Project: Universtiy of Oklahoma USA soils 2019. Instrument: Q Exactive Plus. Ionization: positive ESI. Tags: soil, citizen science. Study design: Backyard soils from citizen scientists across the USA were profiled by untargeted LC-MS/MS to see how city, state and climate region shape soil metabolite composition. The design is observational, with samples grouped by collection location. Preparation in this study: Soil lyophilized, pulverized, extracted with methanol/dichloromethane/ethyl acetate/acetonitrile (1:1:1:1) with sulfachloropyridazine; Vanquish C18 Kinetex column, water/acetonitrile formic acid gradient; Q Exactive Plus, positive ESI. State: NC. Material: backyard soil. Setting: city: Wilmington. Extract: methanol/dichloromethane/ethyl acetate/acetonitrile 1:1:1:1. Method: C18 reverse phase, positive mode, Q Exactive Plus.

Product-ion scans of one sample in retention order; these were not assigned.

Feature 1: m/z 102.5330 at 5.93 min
56.966:999 70.013:112 79.018:448 88.023:211

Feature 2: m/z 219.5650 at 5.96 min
53.039:51 56.965:184 84.960:30 95.050:116 105.034:999 106.037:58 163.027:65 172.952:34 179.001:61 197.012:277 215.022:81

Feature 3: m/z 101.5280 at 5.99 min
56.965:999 59.061:35 70.013:164 79.018:480 88.024:163

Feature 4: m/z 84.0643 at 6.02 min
56.050:999 67.055:49

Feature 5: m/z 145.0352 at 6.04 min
60.987:41 62.930:57 78.997:62 97.008:126 104.009:37 121.966:134 122.019:999 145.035:218

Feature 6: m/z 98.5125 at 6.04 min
56.965:999 70.066:36

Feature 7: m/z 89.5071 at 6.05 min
61.029:155 72.045:171 72.081:999

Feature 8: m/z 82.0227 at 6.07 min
51.016:54 56.965:999 79.018:96

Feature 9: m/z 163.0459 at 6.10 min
80.946:51 84.960:88 105.034:73 116.966:105 122.019:80 138.034:83 139.982:212 140.030:999 163.046:681

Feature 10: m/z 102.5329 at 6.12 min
56.965:999 70.013:127 79.018:482 88.024:199

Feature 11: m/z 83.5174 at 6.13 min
56.050:999 71.175:232 71.178:319

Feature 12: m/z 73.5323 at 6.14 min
56.050:999 57.034:487 57.071:100 71.554:124
